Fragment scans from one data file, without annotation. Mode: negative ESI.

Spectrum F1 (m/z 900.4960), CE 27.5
> [66.0421, 0.62]
> [75.0237, 0.58]
> [80.9651, 1.00]
> [279.1195, 0.62]
> [299.0200, 0.57]
> [337.2035, 0.70]
> [341.2462, 0.74]
> [470.9558, 0.74]
> [612.1797, 0.79]
> [628.1531, 0.71]

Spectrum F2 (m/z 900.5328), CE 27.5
> [62.9852, 0.37]
> [70.0554, 1.00]
> [71.0138, 0.89]
> [78.9593, 0.30]
> [80.9649, 0.55]
> [89.0246, 0.26]
> [94.9810, 0.26]
> [96.9601, 0.42]
> [101.0243, 0.27]
> [109.0754, 0.25]
> [120.0772, 0.28]
> [171.1028, 0.35]
> [203.9673, 0.26]
> [277.2158, 0.45]
> [367.2487, 0.26]
> [397.1334, 0.48]
> [424.1536, 0.28]

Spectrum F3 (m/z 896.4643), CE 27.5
> [63.9768, 0.39]
> [71.0137, 0.79]
> [85.0982, 0.39]
> [89.0243, 0.51]
> [158.1629, 0.34]
> [171.1034, 0.45]
> [201.1134, 0.50]
> [207.1034, 0.36]
> [209.1180, 0.98]
> [255.2326, 0.87]
> [289.1815, 0.51]
> [290.1855, 0.44]
> [291.1932, 0.49]
> [307.1911, 0.46]
> [308.1939, 0.57]
> [309.2049, 0.58]
> [397.1353, 1.00]
> [450.7437, 0.45]
> [694.3603, 0.42]
> [846.2092, 0.40]

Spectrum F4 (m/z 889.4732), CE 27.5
> [61.9883, 0.15]
> [71.0137, 0.07]
> [88.9880, 0.13]
> [96.9601, 0.04]
> [99.9258, 0.15]
> [116.9286, 1.00]
> [117.0195, 0.05]
> [117.9287, 0.09]
> [169.0140, 0.05]
> [169.1244, 0.04]
> [171.1023, 0.07]
> [197.1178, 0.06]
> [209.1181, 0.07]
> [235.0812, 0.05]
> [253.0931, 0.11]
> [289.1800, 0.11]
> [307.1908, 0.16]
> [309.2074, 0.11]
> [325.2014, 0.08]
> [327.2183, 0.24]
> [755.4360, 0.05]
> [889.4742, 0.20]

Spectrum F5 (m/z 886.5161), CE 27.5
> [61.9883, 1.00]

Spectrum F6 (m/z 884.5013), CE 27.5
> [61.9883, 1.00]

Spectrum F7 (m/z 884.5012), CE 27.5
> [61.9883, 1.00]

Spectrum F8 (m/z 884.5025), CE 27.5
> [61.9883, 1.00]

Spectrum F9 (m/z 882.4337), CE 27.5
> [61.9883, 1.00]

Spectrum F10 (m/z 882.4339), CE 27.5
> [61.9883, 1.00]
> [88.9881, 0.03]

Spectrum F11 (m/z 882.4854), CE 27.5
> [61.9883, 1.00]

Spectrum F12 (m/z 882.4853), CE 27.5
> [61.9883, 1.00]

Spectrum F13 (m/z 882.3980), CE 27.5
> [61.9883, 1.00]

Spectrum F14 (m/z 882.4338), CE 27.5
> [61.9883, 1.00]

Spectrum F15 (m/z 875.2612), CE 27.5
> [168.0064, 0.05]
> [183.0297, 1.00]
> [184.0331, 0.04]
> [335.0406, 0.15]

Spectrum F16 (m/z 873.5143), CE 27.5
> [61.9883, 1.00]
> [62.9407, 0.04]
> [63.9927, 0.07]
> [94.1073, 0.05]
> [116.9291, 0.04]
> [209.1183, 0.04]
> [211.1347, 0.05]
> [253.0911, 0.08]
> [277.2171, 0.28]
> [341.2341, 0.27]
> [397.1331, 0.05]
> [522.1970, 0.05]
> [775.7216, 0.05]
> [873.5064, 0.07]

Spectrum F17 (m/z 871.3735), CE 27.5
> [61.9883, 1.00]
> [68.9956, 0.04]
> [69.9201, 0.04]
> [71.0139, 0.08]
> [89.0244, 0.05]
> [96.9602, 0.17]
> [101.0247, 0.05]
> [114.9340, 0.09]
> [116.9286, 0.04]
> [125.0245, 0.03]
> [171.1029, 0.04]
> [207.1026, 0.03]
> [209.1178, 0.05]
> [211.1343, 0.09]
> [225.1133, 0.04]
> [327.2182, 0.04]
> [397.1355, 0.07]

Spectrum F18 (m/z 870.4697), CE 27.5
> [61.9883, 1.00]

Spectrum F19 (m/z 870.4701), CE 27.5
> [61.9883, 1.00]

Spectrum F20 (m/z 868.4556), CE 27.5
> [61.9883, 1.00]

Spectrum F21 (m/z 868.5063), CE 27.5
> [61.9883, 1.00]

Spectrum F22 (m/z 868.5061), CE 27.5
> [61.9883, 1.00]

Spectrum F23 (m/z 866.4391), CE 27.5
> [61.9883, 1.00]

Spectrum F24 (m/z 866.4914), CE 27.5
> [61.9883, 1.00]

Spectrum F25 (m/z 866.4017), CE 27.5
> [61.9883, 1.00]

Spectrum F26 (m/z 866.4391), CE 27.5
> [61.9883, 1.00]

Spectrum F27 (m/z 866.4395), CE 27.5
> [61.9883, 1.00]

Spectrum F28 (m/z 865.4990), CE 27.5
> [61.9883, 0.10]
> [71.0138, 0.10]
> [78.9860, 0.09]
> [79.9574, 0.20]
> [80.9652, 0.90]
> [85.0296, 0.03]
> [87.0089, 0.04]
> [94.9808, 0.20]
> [106.9809, 0.04]
> [122.9759, 0.04]
> [125.0246, 0.04]
> [134.9758, 0.07]
> [148.9913, 0.08]
> [152.9864, 0.07]
> [164.9863, 0.16]
> [206.9968, 0.03]
> [225.0075, 0.26]
> [865.4984, 1.00]

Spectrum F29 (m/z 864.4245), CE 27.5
> [61.9883, 1.00]

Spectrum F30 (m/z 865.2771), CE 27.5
> [227.0349, 0.30]
> [255.0297, 0.45]
> [256.0357, 0.06]
> [284.0326, 0.52]
> [285.0393, 0.16]
> [331.1752, 0.04]
> [373.1863, 0.08]
> [447.0930, 1.00]
> [448.0963, 0.12]

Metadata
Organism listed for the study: Toxicodendron succedaneum
Acquired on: Q Exactive
Data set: Reference metabolome of Toxicodendron succedaneum, several tissues, redundant spectra removed
